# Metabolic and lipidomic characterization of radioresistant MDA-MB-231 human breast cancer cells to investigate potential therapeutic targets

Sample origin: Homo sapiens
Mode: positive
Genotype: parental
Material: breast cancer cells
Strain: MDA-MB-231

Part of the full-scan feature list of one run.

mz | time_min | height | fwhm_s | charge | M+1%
985.3 | 1.45 | 2.5e4 | 4 | - | -
508.7 | 1.45 | 2.4e4 | 3 | - | -
703.7 | 1.45 | 2.1e4 | 2 | - | -
768.5 | 1.45 | 2.0e4 | 7 | - | -
806.2 | 1.45 | 1.9e4 | 7 | 1 | 62
1057.3 | 1.45 | 1.9e4 | 10 | 1 | 79
826.3 | 1.45 | 1.6e4 | 2 | - | -
735.3 | 1.45 | 1.6e4 | 4 | - | -
822.6 | 1.45 | 2.5e4 | 7 | - | -
768.2 | 1.45 | 2.0e4 | 3 | - | -
811.1 | 1.45 | 1.7e4 | 2 | 1 | 76
794.5 | 1.45 | 1.7e4 | 6 | - | -
633.2 | 1.45 | 1.6e4 | 3 | - | -
800.2 | 1.46 | 3.1e4 | 3 | - | -
718.5 | 1.46 | 2.7e4 | 4 | - | -
593.8 | 1.46 | 2.4e4 | 4 | - | -
1035.6 | 1.46 | 1.9e4 | 11 | - | -
1168.8 | 1.46 | 1.7e4 | 1 | - | -
626.8 | 1.46 | 2.5e4 | 12 | - | -
832.0 | 1.46 | 2.0e4 | 6 | - | -
1035.1 | 1.46 | 1.7e4 | 1 | 1 | 85
576.7 | 1.46 | 2.9e4 | 13 | - | -
680.1 | 1.46 | 1.8e4 | 3 | - | -
1039.4 | 1.46 | 1.8e4 | 8 | - | -
1009.2 | 1.46 | 3.2e4 | 8 | - | -
1043.2 | 1.46 | 2.2e4 | 3 | - | -
792.4 | 1.46 | 2.1e4 | 3 | - | -
746.4 | 1.46 | 2.9e4 | 1 | - | -
576.9 | 1.46 | 2.8e4 | 9 | - | -
578.6 | 1.47 | 3.0e4 | 11 | - | -
537.0 | 1.47 | 2.5e4 | 4 | - | -
718.7 | 1.47 | 1.9e4 | 2 | - | -
645.0 | 1.47 | 1.8e4 | 4 | - | -
758.1 | 1.47 | 3.1e4 | 2 | - | -
734.8 | 1.47 | 2.4e4 | 1 | - | -
809.6 | 1.47 | 2.1e4 | 13 | - | -
608.6 | 1.47 | 3.1e4 | 7 | - | -
608.3 | 1.47 | 2.9e4 | 3 | - | -
1168.4 | 1.47 | 2.3e4 | 4 | - | -
1041.9 | 1.47 | 1.9e4 | 4 | - | -
813.6 | 1.47 | 1.7e4 | 3 | - | -
894.9 | 1.47 | 2.5e4 | 3 | - | -
1036.0 | 1.47 | 2.2e4 | 9 | - | -
986.2 | 1.47 | 2.0e4 | 2 | 1 | 53
822.1 | 1.47 | 1.8e4 | 2 | - | -
822.9 | 1.47 | 1.7e4 | 3 | - | -
598.9 | 1.47 | 1.7e4 | 2 | - | -
752.5 | 1.47 | 1.6e4 | 5 | - | -
684.9 | 1.47 | 1.6e4 | 6 | - | -
782.5 | 1.47 | 3.0e4 | 6 | 1 | 79
704.7 | 1.47 | 2.3e4 | 7 | 1 | 47
730.5 | 1.47 | 2.1e4 | 4 | - | -
808.6 | 1.48 | 3.0e4 | 5 | - | -
564.2 | 1.48 | 2.5e4 | 4 | - | -
798.0 | 1.48 | 2.5e4 | 1 | - | -
747.5 | 1.48 | 2.2e4 | 7 | - | -
811.8 | 1.48 | 1.8e4 | 4 | 1 | 64
718.2 | 1.48 | 1.8e4 | 2 | - | -
895.5 | 1.48 | 2.2e4 | 6 | 1 | 88
641.2 | 1.48 | 2.0e4 | 1 | - | -
772.8 | 1.48 | 1.8e4 | 4 | - | -
792.0 | 1.48 | 1.6e4 | 7 | - | -
706.7 | 1.48 | 2.2e4 | 3 | - | -
775.7 | 1.48 | 1.7e4 | 1 | - | -
1014.9 | 1.48 | 1.6e4 | 2 | - | -
1037.7 | 1.48 | 2.1e4 | 4 | - | -
744.7 | 1.48 | 2.0e4 | 3 | - | -
1058.3 | 1.48 | 2.0e4 | 2 | - | -
832.5 | 1.48 | 2.0e4 | 3 | - | -
774.4 | 1.48 | 1.8e4 | 3 | - | -
794.6 | 1.48 | 1.7e4 | 1 | - | -
943.7 | 1.48 | 1.6e4 | 3 | - | -
616.9 | 1.48 | 2.6e4 | 11 | - | -
611.6 | 1.48 | 2.6e4 | 5 | - | -
734.2 | 1.48 | 2.3e4 | 1 | - | -
480.6 | 1.48 | 1.8e4 | 4 | - | -
596.9 | 1.48 | 1.7e4 | 8 | - | -
773.5 | 1.48 | 1.7e4 | 5 | - | -
703.2 | 1.48 | 1.6e4 | 2 | - | -
762.7 | 1.49 | 2.6e4 | 2 | - | -
775.0 | 1.49 | 2.3e4 | 5 | - | -
815.2 | 1.49 | 2.2e4 | 7 | - | -
834.9 | 1.49 | 2.0e4 | 5 | - | -
836.2 | 1.49 | 1.8e4 | 4 | - | -
575.8 | 1.49 | 1.6e4 | 3 | - | -
685.1 | 1.49 | 2.2e4 | 3 | - | -
532.2 | 1.49 | 2.1e4 | 2 | - | -
1033.3 | 1.49 | 1.7e4 | 4 | - | -
797.2 | 1.49 | 1.6e4 | 3 | - | -
895.9 | 1.49 | 2.3e4 | 9 | - | -
756.5 | 1.49 | 2.0e4 | 4 | - | -
1068.8 | 1.49 | 1.9e4 | 3 | 1 | 71
735.6 | 1.49 | 1.8e4 | 8 | - | -
772.5 | 1.49 | 1.8e4 | 6 | - | -
841.0 | 1.49 | 1.7e4 | 2 | - | -
820.9 | 1.49 | 2.8e4 | 4 | - | -
896.9 | 1.49 | 2.3e4 | 9 | - | -
594.3 | 1.49 | 2.1e4 | 1 | - | -
808.9 | 1.49 | 1.9e4 | 1 | - | -
744.4 | 1.49 | 1.9e4 | 8 | - | -
